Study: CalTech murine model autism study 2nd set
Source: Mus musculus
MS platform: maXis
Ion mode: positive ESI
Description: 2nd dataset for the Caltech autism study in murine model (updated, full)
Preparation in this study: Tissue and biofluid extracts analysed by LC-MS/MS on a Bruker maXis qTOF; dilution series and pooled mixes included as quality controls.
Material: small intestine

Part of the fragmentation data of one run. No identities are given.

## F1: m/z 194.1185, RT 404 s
# mz	Relative intensity
194.1201	100
135.0511	12
136.0522	11
157.0099	9
152.9284	8
139.1135	7
146.9299	6
171.9427	6
89.0604	5
111.9857	5

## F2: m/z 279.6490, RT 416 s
# mz	Relative intensity
104.1078	100
240.0977	100
190.9653	92
184.0712	91
221.0289	87
192.9855	64
208.0062	58
234.9798	58
149.0120	55
154.9393	51

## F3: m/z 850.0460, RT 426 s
# mz	Relative intensity
807.9986	100
850.0437	67
823.2073	20
435.9133	18
809.0064	17
433.9414	14
675.9453	14
293.0142	12
795.6266	12
168.0169	12

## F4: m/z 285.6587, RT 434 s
# mz	Relative intensity
184.0734	100
99.0802	61
224.0023	58
243.1337	58
244.0231	56
252.9849	49
205.0020	47
136.9353	44
274.9077	44
256.0030	40

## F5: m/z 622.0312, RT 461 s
# mz	Relative intensity
622.0302	100
539.9957	10
267.9464	6
245.9412	5
455.9886	4
619.3696	4
302.9448	4
280.9128	4
478.0058	4
192.9859	3

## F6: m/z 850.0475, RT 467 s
# mz	Relative intensity
808.0012	100
850.0445	32
809.0009	20
675.9721	13
493.0192	12
175.9862	11
431.9386	11
195.1314	10
245.9362	10
413.2481	9

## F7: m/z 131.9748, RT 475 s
# mz	Relative intensity
131.9717	100
86.0960	73
112.0200	51
109.0197	46
97.0077	32
113.9485	19
111.0178	15

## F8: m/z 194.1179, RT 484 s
# mz	Relative intensity
194.1199	100
181.1025	14
149.0139	11
170.0029	10
152.9720	9
121.0683	8
132.1053	7
103.9159	7
167.0251	5
189.9490	4

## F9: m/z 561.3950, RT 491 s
# mz	Relative intensity
561.3957	100
393.2173	14
424.3498	14
521.1895	12
451.5031	11
512.4899	11
117.0933	11
401.3735	10
242.2825	9
495.0385	9

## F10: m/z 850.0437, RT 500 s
# mz	Relative intensity
808.0057	100
850.0460	43
809.0096	34
536.8937	18
228.9328	17
516.9810	17
531.2393	16
543.9625	16
574.7821	16
811.9531	15

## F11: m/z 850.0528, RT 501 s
# mz	Relative intensity
808.0054	100
850.0449	36
411.9408	20
184.0718	18
747.9951	16
431.9477	13
809.0043	13
730.5022	12
807.8386	12
321.0050	11

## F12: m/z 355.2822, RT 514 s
# mz	Relative intensity
355.2834	100
307.0181	18
306.8135	15
311.9564	15
249.0921	15
203.9870	13
329.2071	12
331.3006	12
181.0124	12
273.8905	11

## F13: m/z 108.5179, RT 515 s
# mz	Relative intensity
87.0040	100
96.0093	68
105.0170	39
94.0172	33
99.9417	25

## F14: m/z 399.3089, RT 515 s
# mz	Relative intensity
399.3096	100
228.9269	10
312.9522	10
331.2307	10
378.4151	9
256.9792	8
298.9572	8
311.1931	8
128.9422	8
353.6523	8

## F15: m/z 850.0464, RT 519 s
# mz	Relative intensity
807.9965	100
809.0069	36
850.0421	36
184.0737	18
739.4650	13
602.1073	11
234.9655	11
337.1877	11
656.8441	11
818.5621	11

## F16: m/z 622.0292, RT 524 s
# mz	Relative intensity
622.0309	100
619.4419	52
620.4498	16
291.9430	6
619.3822	5
546.7516	5
247.9322	5
540.0063	5
391.9721	4
541.0071	4

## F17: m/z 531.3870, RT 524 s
# mz	Relative intensity
531.3873	100
403.0027	4
476.9878	4
180.9962	4
448.8746	3
478.3193	3
494.5796	3
496.0029	3
394.2780	3
469.5437	3

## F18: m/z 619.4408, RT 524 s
# mz	Relative intensity
619.4410	100
540.0085	12
245.9409	8
289.9425	7
184.0781	6
232.9203	6
473.3018	6
561.9910	6
248.9232	6
574.3640	5

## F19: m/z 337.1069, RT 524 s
# mz	Relative intensity
337.1049	100
225.0314	23
229.0816	15
323.0553	15
318.1485	13
268.9112	12
159.0760	12
314.0602	11
259.9924	11
292.9670	10

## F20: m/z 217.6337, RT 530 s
# mz	Relative intensity
206.1252	100
197.1198	81
167.0236	52
149.0123	39
131.0009	31
168.0372	13
150.0139	8
171.0200	8
95.0838	7
207.1284	7

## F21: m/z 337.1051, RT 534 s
# mz	Relative intensity
337.1073	100
335.1426	21
279.0920	17
243.0639	16
335.1891	15
265.0728	12
276.9347	12
140.0729	12
184.9859	12
152.9962	11

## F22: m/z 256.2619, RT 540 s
# mz	Relative intensity
233.8989	100
149.0146	42
251.9299	39
115.0752	36
214.1115	34
208.8830	30
204.0446	28
173.1324	27
252.8561	27
237.1765	26

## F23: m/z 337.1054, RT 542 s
# mz	Relative intensity
337.1057	100
295.9057	20
225.9330	15
174.9540	14
117.0580	12
234.0608	11
254.8746	10
307.8387	9
255.8397	8
331.2196	8

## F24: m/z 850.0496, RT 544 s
# mz	Relative intensity
807.9982	100
850.0472	34
675.9769	23
809.0148	22
816.2930	15
655.9689	14
255.7564	12
550.5433	12
319.1685	11
378.3456	11

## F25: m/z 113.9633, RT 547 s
# mz	Relative intensity
113.9643	100
99.0060	50
90.0024	22
111.0362	18
102.0090	16
108.0091	15
90.9454	11
108.9556	10
102.9532	9
101.0114	7

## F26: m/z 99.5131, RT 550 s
# mz	Relative intensity
88.0046	100
96.0106	35
97.0064	25
89.0221	16

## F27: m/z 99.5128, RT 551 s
# mz	Relative intensity
97.0090	100
79.0173	76
96.0096	68
87.0071	63
97.9896	60
88.0052	42
96.9010	42
97.0262	37

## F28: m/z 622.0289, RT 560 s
# mz	Relative intensity
622.0302	100
331.9572	12
619.3652	8
291.9335	8
540.0176	7
309.9525	6
506.3629	4
246.9250	4
413.9801	4
477.9847	4

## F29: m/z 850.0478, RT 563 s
# mz	Relative intensity
807.9914	100
850.0547	23
184.0763	20
808.9948	15
636.6975	11
561.0040	11
626.3201	11
648.5518	11
810.0198	11
583.9771	10

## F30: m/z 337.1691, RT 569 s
# mz	Relative intensity
337.1652	100
189.0027	18
335.1723	17
157.0186	12
187.0033	12
150.9808	11
176.9896	10
153.9933	10
170.9912	9
125.1322	9

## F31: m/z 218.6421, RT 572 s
# mz	Relative intensity
207.1326	100
167.0222	51
149.0154	40
131.0025	19
216.1406	15
79.0582	12
119.0042	9
124.1198	7
95.0850	7
122.1066	7

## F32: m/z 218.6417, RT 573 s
# mz	Relative intensity
207.1317	100
149.0130	43
167.0206	41
131.0014	27
151.0739	17
198.1300	15
203.8827	12
217.0994	10
99.1185	10
216.1361	9

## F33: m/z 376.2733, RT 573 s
# mz	Relative intensity
376.2763	100
131.0051	48
112.0308	28
339.2165	19
357.3003	19
335.1767	16
338.2426	14
133.0412	13
311.1507	13
351.1642	12

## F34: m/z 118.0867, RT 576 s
# mz	Relative intensity
118.0863	100
76.9336	7

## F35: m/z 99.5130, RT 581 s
# mz	Relative intensity
97.0101	100
88.0043	56
96.0067	38
98.0074	32
88.0219	27
74.9371	24
97.0270	24
97.1061	21
87.0041	12

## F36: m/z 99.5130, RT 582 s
# mz	Relative intensity
97.0100	100
88.0220	18
78.9973	15

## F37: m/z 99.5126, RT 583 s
# mz	Relative intensity
97.0091	100
88.0055	42
97.0280	39
74.9362	31
96.0099	20

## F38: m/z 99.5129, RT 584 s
# mz	Relative intensity
97.0096	100
96.0092	82
87.0046	66
98.0098	29
88.0041	28

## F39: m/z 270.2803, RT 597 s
# mz	Relative intensity
270.2823	100
231.0075	11
186.9474	11
151.9413	8
251.0849	8
245.9312	7
118.0912	6
217.9799	6
220.9485	6
132.9855	4

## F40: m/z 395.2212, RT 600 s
# mz	Relative intensity
372.2025	100
367.2008	99
349.1848	41
331.1763	34
174.9880	33
369.1915	32
158.9939	31
189.0061	26
373.2057	24
332.1957	23

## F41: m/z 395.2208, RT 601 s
# mz	Relative intensity
367.2011	100
372.2051	95
369.2031	44
191.0206	42
158.9973	40
349.1916	40
351.1910	34
191.0055	33
373.2056	33
174.9920	32

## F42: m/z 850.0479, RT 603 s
# mz	Relative intensity
808.0034	100
850.0569	29
331.2210	23
184.0741	20
733.6671	12
808.6288	12
834.3275	12
810.0299	11
655.9709	11
125.0010	11

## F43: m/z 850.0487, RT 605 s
# mz	Relative intensity
808.0020	100
850.0476	79
809.0173	24
184.0754	16
245.9355	15
394.8032	15
657.6522	15
352.0078	13
520.3387	12
563.9552	12

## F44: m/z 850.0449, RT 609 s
# mz	Relative intensity
808.0006	100
850.0467	67
184.0764	16
846.9918	13
847.8274	12
618.8325	12
793.1370	12
462.2479	11
195.0662	11
564.2198	11

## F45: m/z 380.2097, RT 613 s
# mz	Relative intensity
357.1931	100
174.9935	32
339.1799	25
359.1964	24
185.0097	23
203.0219	23
191.0032	22
185.0452	21
341.1852	19
190.0152	18

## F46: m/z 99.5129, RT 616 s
# mz	Relative intensity
97.0110	100
88.0052	75
87.0049	24
97.0293	24

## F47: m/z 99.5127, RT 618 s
# mz	Relative intensity
97.0114	100
88.0071	59
96.0083	57
92.9482	32
87.0053	21

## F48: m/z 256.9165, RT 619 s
# mz	Relative intensity
251.9114	100
233.9015	69
139.9888	56
254.9279	45
124.1140	31
85.1007	28
235.8987	28
221.0145	26
161.0986	25
246.9076	24

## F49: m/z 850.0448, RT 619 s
# mz	Relative intensity
808.0012	100
850.0486	48
809.0005	24
451.9551	16
184.0758	15
675.9967	11
846.5314	11
605.9136	9
781.6396	8
204.0939	8

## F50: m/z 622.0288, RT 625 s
# mz	Relative intensity
622.0280	100
477.9865	11
331.9581	7
245.9363	6
540.0075	5
413.9702	5
210.9241	4
620.3765	4
339.9745	4
491.9377	4

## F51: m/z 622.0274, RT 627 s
# mz	Relative intensity
622.0295	100
331.9550	12
619.3691	8
540.0135	8
620.3675	7
475.9955	6
248.9158	6
558.0245	5
477.9967	4
349.9589	3

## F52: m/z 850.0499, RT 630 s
# mz	Relative intensity
807.9949	100
850.0474	80
808.0420	47
675.9907	30
184.0739	19
603.5532	16
466.7183	16
247.2268	15
563.9541	13
809.0157	13

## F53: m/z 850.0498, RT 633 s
# mz	Relative intensity
807.9998	100
184.0712	25
809.0169	22
846.6147	14
523.9427	12
114.8572	12
693.9999	12
305.9779	11
675.9911	11
245.9369	11

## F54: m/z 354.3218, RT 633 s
# mz	Relative intensity
354.3233	100
332.3118	32
331.3083	26
277.1280	14
313.2961	12
137.0952	11
116.0590	10
314.2992	10
351.8457	9
75.0122	8

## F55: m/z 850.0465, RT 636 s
# mz	Relative intensity
808.0060	100
850.0425	45
184.0745	45
809.0046	31
563.9811	30
284.0027	20
87.0445	19
422.7728	19
480.6745	19
675.9822	18

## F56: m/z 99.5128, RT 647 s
# mz	Relative intensity
99.5130	100
97.0099	32
98.0081	30
88.0058	19
90.1819	10

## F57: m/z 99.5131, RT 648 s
# mz	Relative intensity
97.0103	100
77.9821	37
87.0091	23

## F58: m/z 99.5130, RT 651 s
# mz	Relative intensity
97.0093	100
88.0046	43
98.0066	26

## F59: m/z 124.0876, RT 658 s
# mz	Relative intensity
124.0865	100
123.0540	29
123.9650	11
123.0943	11
124.0656	5

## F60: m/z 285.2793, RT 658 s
# mz	Relative intensity
261.8936	100
279.9092	100
251.9099	45
263.8958	38
103.0743	32
235.9138	29
253.9051	29
238.8840	27
129.0871	25
281.8943	23

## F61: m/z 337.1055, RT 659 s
# mz	Relative intensity
337.1058	100
298.3109	26
169.0084	17
335.1475	13
200.8582	12
244.9051	11
310.9159	11
292.8735	10
299.3170	10
149.0892	10

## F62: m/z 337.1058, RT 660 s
# mz	Relative intensity
298.3108	100
337.1060	49
299.3183	29
189.0083	14
321.3083	13
335.1542	12
77.0208	9
295.1571	9
297.0489	9
256.8170	8

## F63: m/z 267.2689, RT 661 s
# mz	Relative intensity
232.1333	100
202.9535	80
249.2178	75
223.8829	64
124.0832	61
220.9061	59
267.2675	52
95.0815	48
99.1134	48
212.1459	48

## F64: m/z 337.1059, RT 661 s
# mz	Relative intensity
298.3112	100
337.1034	47
299.3118	21
131.0927	13
282.2830	12
261.8782	11
169.0145	10
290.8582	8
106.0631	8
251.9191	8

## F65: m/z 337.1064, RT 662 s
# mz	Relative intensity
298.3118	100
299.3119	19
319.2971	7
147.0101	6
279.1032	6
308.8506	6
150.0247	5
299.2804	5
121.0626	5
295.1350	4

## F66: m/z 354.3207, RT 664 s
# mz	Relative intensity
354.3159	100
331.3026	55
313.2920	17
330.8352	16
352.2104	16
101.0394	15
332.3081	14
322.2525	12
97.1055	12
312.2981	11

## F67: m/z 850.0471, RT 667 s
# mz	Relative intensity
808.0031	100
808.9965	21
184.0767	20
850.0593	16
823.0769	13
847.6329	13
846.5667	11
175.9927	11
846.6780	9
707.3503	9

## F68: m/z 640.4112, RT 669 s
# mz	Relative intensity
640.4105	100
637.9374	19
638.4367	16
87.0438	14
200.1213	8
124.0932	6
604.8807	6
513.4523	5
140.0746	4
197.0795	4

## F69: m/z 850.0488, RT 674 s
# mz	Relative intensity
808.0026	100
850.0562	32
184.0734	32
563.9658	27
675.9756	18
261.1779	17
431.9375	16
661.6144	13
697.3350	13
809.0077	12

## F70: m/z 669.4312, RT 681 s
# mz	Relative intensity
669.4329	100
667.4508	17
666.9567	16
87.0457	11
631.4004	4
647.9310	3
646.9237	3
667.5754	3
203.1275	3
655.9299	2

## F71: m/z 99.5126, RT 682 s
# mz	Relative intensity
97.0102	100
88.0044	46
96.9912	15
98.0087	13
97.9910	10

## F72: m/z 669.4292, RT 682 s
# mz	Relative intensity
669.4301	100
667.4558	18
666.9484	11
87.0425	10
646.4208	6
81.0316	4
371.2358	3
229.1427	2
200.1206	2
647.4389	2

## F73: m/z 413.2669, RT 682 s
# mz	Relative intensity
413.2689	100
109.1052	28
127.1105	13
337.1765	12
337.2253	11
144.1384	11
346.6945	11
334.1732	10
301.1238	10
375.0097	9

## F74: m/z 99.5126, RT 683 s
# mz	Relative intensity
97.0092	100
88.0044	49
92.9478	28
88.1155	14

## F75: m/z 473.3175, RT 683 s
# mz	Relative intensity
361.1952	100
473.3217	93
417.2579	55
249.0692	54
305.1262	43
362.1950	28
305.1011	18
418.2574	18
471.3219	14
250.0748	11

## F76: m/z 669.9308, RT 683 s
# mz	Relative intensity
669.9337	100
666.9578	24
667.4531	15
667.9519	13
87.0444	11
200.1356	5
287.1930	3
646.4396	3
302.8300	3
87.0008	3

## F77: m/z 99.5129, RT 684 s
# mz	Relative intensity
97.0110	100
92.9504	10

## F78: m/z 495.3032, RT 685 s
# mz	Relative intensity
495.3008	100
133.9772	5
446.7954	4
475.3222	4
120.9862	3
330.0898	3
415.7414	3
454.7172	3
480.4463	3
477.1640	3

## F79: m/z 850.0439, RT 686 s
# mz	Relative intensity
808.0093	100
184.0723	54
850.0491	48
809.0138	25
747.4810	17
221.0725	15
396.8648	13
635.5642	13
159.0818	12
281.7451	11

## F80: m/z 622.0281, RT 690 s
# mz	Relative intensity
622.0286	100
619.3680	10
539.9998	10
204.9765	5
247.9267	5
477.9946	5
157.1176	5
184.8913	4
331.9535	4
557.9805	4

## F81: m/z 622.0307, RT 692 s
# mz	Relative intensity
622.0317	100
619.3689	19
540.0134	9
620.3705	6
271.9392	6
457.9712	5
573.3770	5
135.0103	5
332.9542	5
455.9889	5

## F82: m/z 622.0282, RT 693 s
# mz	Relative intensity
622.0278	100
619.3769	12
620.3735	9
540.0070	6
393.9659	5
619.5290	5
558.0200	4
248.9231	4
190.9022	3
607.6757	3

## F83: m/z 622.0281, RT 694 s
# mz	Relative intensity
622.0297	100
540.0098	11
619.3824	10
620.3765	8
619.3436	6
289.9563	5
352.9513	5
547.6328	5
246.9220	4
414.0011	4

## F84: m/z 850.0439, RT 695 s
# mz	Relative intensity
807.9967	100
850.0515	72
184.0740	62
808.9971	35
662.6166	20
543.9587	18
186.8156	17
846.5912	17
122.0732	17
185.0809	17

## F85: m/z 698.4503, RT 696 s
# mz	Relative intensity
698.4520	100
695.9735	13
696.4775	12
87.0455	7
675.4503	6
229.1451	3
675.9374	3
184.0741	3
686.3882	3
647.4269	2

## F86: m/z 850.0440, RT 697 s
# mz	Relative intensity
808.0014	100
850.0439	45
184.0733	34
809.0120	25
675.9891	23
305.9862	13
317.9351	12
805.5309	12
846.5909	12
266.9187	11

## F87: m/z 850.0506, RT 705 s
# mz	Relative intensity
808.0045	100
850.0450	23
184.0723	21
661.6152	21
339.9414	18
245.9349	17
807.9297	17
846.5870	17
676.0023	14
836.4820	12

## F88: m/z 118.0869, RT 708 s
# mz	Relative intensity
118.0858	100
94.9429	4

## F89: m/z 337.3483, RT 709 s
# mz	Relative intensity
337.3464	100
143.0024	25
298.3094	15
86.0983	13
109.0937	12
128.1068	12
135.0027	10
127.1080	9
85.1022	9
184.1691	9

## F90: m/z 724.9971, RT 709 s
# mz	Relative intensity
724.9974	100
87.0447	75
203.1301	37
723.0225	32
704.9685	15
704.4707	14
722.9125	14
345.2427	12
417.2470	11
229.1418	10

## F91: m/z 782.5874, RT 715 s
# mz	Relative intensity
184.0737	100
782.5784	24
641.5864	12
639.5714	10
780.5821	9
642.5997	4
640.5757	4
85.1013	3
146.9812	3
643.5969	3

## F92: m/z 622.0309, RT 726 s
# mz	Relative intensity
622.0314	100
619.3657	13
619.4171	11
87.0451	7
620.3649	6
619.2802	6
546.6113	5
413.9810	5
539.9976	4
618.9910	3

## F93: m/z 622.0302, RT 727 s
# mz	Relative intensity
622.0334	100
619.3661	18
620.3757	13
558.0337	8
619.3052	8
288.9383	7
620.3427	6
353.9615	6
215.1515	5
455.9943	5

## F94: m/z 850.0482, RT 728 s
# mz	Relative intensity
808.0010	100
850.0507	65
184.0757	32
808.9855	31
846.0774	30
846.5930	23
847.6813	15
675.9785	15
834.4976	13
478.3331	12

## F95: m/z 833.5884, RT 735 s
# mz	Relative intensity
184.0733	100
117.0902	25
833.5853	13
215.1471	13
233.1810	11
244.1653	8
283.9987	8
831.6769	7
649.5138	7
207.9953	6

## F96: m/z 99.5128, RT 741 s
# mz	Relative intensity
97.0089	100
87.9983	33
98.0126	19
88.0164	15
89.0021	13

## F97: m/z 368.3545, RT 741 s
# mz	Relative intensity
368.3531	100
282.3171	40
326.3491	32
308.3310	18
184.0726	14
284.3060	14
320.8674	13
351.1431	12
317.7284	11
172.0206	11

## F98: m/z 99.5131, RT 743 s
# mz	Relative intensity
97.0109	100
88.0029	32
87.0040	26
98.0095	25
89.0009	22

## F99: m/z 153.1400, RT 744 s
# mz	Relative intensity
153.1379	100
111.0638	14
136.0828	13

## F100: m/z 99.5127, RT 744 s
# mz	Relative intensity
97.0077	100
89.0010	22

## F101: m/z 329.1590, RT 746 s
# mz	Relative intensity
329.1545	100
217.8881	37
263.8927	32
235.8962	29
327.2173	23
286.9075	21
239.8844	18
231.8707	17
121.1027	16
210.8867	16

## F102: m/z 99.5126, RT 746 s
# mz	Relative intensity
97.0117	100
98.0096	22
88.0052	10

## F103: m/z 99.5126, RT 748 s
# mz	Relative intensity
97.0099	100
88.0041	52
98.0083	49
97.9114	16
79.0005	15
74.9363	9
77.9317	7

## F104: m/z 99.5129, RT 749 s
# mz	Relative intensity
97.0120	100
96.9889	18
92.9207	15
97.0881	9

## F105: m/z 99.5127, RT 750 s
# mz	Relative intensity
97.0095	100
88.0034	16

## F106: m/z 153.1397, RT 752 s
# mz	Relative intensity
153.1390	100
136.0757	10

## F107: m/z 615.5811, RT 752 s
# mz	Relative intensity
615.5779	100
612.4036	11
611.8978	8
132.1007	3
612.6248	3
215.1327	3
320.8652	3
610.8059	3
411.1150	3
612.9238	2

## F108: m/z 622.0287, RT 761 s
# mz	Relative intensity
622.0275	100
619.3621	40
620.3771	14
555.6830	5
243.9397	5
250.9163	4
246.9311	4
317.1525	4
216.9214	4
455.9891	4

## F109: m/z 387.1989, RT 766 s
# mz	Relative intensity
387.2014	100
385.2546	37
385.0677	16
385.2943	15
82.9440	14
237.9013	12
80.9243	12
341.1996	10
345.1315	9
178.8838	9

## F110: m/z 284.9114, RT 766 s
# mz	Relative intensity
279.9044	100
261.8922	86
262.8928	52
263.8881	43
228.8977	40
222.8700	32
243.8888	30
252.9158	27
210.8829	27
118.9658	24

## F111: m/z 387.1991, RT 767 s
# mz	Relative intensity
387.1997	100
385.2531	34
385.2976	16
80.9490	11
85.0636	8
82.0759	7
384.7073	7
317.8351	7
299.1414	6
164.0875	6

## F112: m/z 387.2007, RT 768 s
# mz	Relative intensity
387.1966	100
385.2531	60
385.2887	27
80.9506	11
348.0935	9
115.9521	8
345.7697	7
385.1820	7
385.3316	7
333.8360	6

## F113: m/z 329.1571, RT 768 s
# mz	Relative intensity
329.1581	100
263.8931	80
281.9009	55
212.8797	26
283.8983	26
279.8981	25
264.8874	17
96.9373	15
262.8889	15
117.9462	15

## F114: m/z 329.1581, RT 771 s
# mz	Relative intensity
329.1584	100
235.8987	33
281.9041	32
286.8997	29
263.8904	26
245.8812	24
327.1986	18
230.8840	17
258.8902	17
180.9144	15

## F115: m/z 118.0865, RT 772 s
# mz	Relative intensity
118.0872	100
76.9335	7

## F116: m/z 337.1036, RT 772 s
# mz	Relative intensity
337.1040	100
128.1175	24
80.9478	18
135.1176	16
190.8857	15
123.1188	13
276.8726	13
321.3070	13
335.2160	13
141.0719	12

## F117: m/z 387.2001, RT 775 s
# mz	Relative intensity
387.2024	100
385.2502	39
385.2889	28
80.9505	16
218.8471	10
140.0683	10
371.2324	9
198.0186	8
217.0788	8
341.1977	8

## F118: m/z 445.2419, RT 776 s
# mz	Relative intensity
445.2408	100
399.2439	12
443.3414	11
354.8427	9
117.9578	8
443.2638	8
157.0123	8
277.0977	8
302.8270	7
174.9896	7
